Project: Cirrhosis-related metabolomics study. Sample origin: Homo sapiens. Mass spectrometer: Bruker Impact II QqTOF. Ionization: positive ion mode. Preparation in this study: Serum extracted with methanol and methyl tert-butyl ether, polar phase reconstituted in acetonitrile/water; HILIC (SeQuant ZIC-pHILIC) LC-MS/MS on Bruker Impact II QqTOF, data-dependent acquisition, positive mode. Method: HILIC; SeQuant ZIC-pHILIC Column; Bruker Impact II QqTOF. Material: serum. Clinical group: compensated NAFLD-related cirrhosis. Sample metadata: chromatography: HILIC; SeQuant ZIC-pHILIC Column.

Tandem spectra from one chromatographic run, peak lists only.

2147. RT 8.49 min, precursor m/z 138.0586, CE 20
over 20%: 93.058 138.055.

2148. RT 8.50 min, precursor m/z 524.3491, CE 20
up to 20%: 105.110. over 20%: 104.107 184.074 522.357.

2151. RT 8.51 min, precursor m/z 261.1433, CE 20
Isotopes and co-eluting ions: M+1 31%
over 20%: 84.044 86.096 132.102.

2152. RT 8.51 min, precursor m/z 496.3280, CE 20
up to 20%: 86.096 105.110 185.077 313.276 478.327. over 20%: 104.107 184.074.

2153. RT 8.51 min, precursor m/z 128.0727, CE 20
up to 20%: 85.084. over 20%: 84.081.

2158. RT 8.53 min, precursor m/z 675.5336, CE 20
over 20%: 184.074.

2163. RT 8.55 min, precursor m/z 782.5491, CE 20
up to 20%: 185.079. over 20%: 184.073.

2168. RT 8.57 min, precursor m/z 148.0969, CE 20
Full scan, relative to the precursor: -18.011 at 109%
over 20%: 148.097.

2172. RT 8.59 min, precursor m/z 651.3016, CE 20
over 20%: 651.291.

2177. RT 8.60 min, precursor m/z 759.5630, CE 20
up to 20%: 185.078. over 20%: 184.074 759.572.

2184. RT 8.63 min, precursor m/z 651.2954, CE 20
over 20%: 376.183 651.295.

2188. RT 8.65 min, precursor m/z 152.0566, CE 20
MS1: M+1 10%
over 20%: 152.057.

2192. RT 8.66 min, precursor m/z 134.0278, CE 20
over 20%: 88.021.

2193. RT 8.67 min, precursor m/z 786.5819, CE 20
up to 20%: 185.076 783.575. over 20%: 184.074 784.585.

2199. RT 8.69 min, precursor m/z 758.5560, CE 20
up to 20%: 185.077 756.560. over 20%: 184.074.

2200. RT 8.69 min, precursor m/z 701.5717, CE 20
up to 20%: 185.077. over 20%: 184.074.

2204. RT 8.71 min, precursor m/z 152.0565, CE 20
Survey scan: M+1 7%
over 20%: 135.031 152.058.

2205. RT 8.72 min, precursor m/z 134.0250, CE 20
over 20%: 73.065 88.022.

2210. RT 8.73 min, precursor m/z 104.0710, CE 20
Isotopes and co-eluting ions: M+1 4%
over 20%: 104.072.

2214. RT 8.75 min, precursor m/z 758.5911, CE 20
up to 20%: 185.078 756.563. over 20%: 184.074.

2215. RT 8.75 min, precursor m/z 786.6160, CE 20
up to 20%: 783.576. over 20%: 184.074 784.585.

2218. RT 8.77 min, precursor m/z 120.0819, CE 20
over 20%: 118.087 120.082.

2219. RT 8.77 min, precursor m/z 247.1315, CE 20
over 20%: 86.096 146.082.

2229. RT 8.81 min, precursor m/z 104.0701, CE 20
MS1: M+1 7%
over 20%: 104.071.

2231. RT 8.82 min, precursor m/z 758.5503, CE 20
up to 20%: 185.077 756.546. over 20%: 184.074.

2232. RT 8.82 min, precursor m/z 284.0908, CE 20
up to 20%: 73.029 153.061 282.096. over 20%: 152.057.

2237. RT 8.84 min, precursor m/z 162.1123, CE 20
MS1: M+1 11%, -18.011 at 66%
over 20%: 103.055 114.128 120.081 160.097 162.113.

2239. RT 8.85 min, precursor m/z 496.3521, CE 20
up to 20%: 185.076 478.331. over 20%: 104.107 184.074.

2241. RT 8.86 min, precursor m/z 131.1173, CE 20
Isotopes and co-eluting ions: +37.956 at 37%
over 20%: 86.096 103.055.

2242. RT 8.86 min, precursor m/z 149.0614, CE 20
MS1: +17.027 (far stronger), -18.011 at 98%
over 20%: 103.055.

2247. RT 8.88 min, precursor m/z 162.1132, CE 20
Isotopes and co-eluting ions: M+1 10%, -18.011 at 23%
up to 20%: 102.092 103.054. over 20%: 120.082 162.113.

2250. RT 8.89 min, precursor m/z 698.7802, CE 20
over 20%: 184.074.

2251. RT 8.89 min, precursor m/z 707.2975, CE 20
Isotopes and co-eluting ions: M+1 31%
up to 20%: 120.081 185.077 698.787. over 20%: 177.087 184.074 699.288 704.576 705.579.

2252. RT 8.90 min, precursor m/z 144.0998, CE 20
over 20%: 82.065 100.076 100.112 144.103.

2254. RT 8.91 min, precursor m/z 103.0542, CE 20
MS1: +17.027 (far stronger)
over 20%: 77.038 103.054.

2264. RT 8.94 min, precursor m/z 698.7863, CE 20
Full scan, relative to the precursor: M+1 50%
up to 20%: 698.790. over 20%: 184.074.

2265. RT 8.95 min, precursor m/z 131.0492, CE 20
over 20%: 103.055.

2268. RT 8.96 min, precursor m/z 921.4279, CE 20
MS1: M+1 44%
over 20%: 921.432.

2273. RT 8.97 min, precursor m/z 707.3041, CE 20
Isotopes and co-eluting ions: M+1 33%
up to 20%: 185.078 324.154 654.258 699.793 700.290. over 20%: 120.082 177.088 184.074 698.786 699.289 704.580 705.582.

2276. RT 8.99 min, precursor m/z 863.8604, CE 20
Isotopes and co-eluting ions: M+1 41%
up to 20%: 167.090 177.087 781.834. over 20%: 166.087 698.788 699.289.

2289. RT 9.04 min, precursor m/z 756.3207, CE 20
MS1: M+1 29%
up to 20%: 117.074 185.076. over 20%: 116.071 184.074.

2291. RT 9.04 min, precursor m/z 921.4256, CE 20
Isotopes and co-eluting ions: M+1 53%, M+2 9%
up to 20%: 116.070. over 20%: 921.433.

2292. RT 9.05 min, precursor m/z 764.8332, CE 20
up to 20%: 117.074 184.074 761.589 762.589. over 20%: 116.071.

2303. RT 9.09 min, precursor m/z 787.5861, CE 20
up to 20%: 166.087 185.078 698.786 699.291 785.653. over 20%: 184.073 784.583 785.589.

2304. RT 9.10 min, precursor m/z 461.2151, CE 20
over 20%: 116.072.

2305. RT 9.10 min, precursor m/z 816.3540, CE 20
up to 20%: 70.065 117.075 184.073 231.135. over 20%: 116.071.

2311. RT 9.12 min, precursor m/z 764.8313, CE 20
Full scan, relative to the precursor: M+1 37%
up to 20%: 117.074 184.073 761.583 762.594. over 20%: 116.071.

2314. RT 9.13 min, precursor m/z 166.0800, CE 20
up to 20%: 77.039 79.054 91.054 93.070 104.058 105.045 107.050 121.085 131.050. over 20%: 103.054 120.081.

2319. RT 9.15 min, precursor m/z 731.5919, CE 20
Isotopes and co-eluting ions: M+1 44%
up to 20%: 116.071. over 20%: 184.074 729.594.

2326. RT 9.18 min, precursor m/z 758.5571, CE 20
up to 20%: 185.078 756.554. over 20%: 116.071 184.074.

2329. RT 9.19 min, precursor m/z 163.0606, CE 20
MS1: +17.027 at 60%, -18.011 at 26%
up to 20%: 77.038 79.054 91.054 93.070 105.045 107.049 131.050. over 20%: 103.054 120.081.
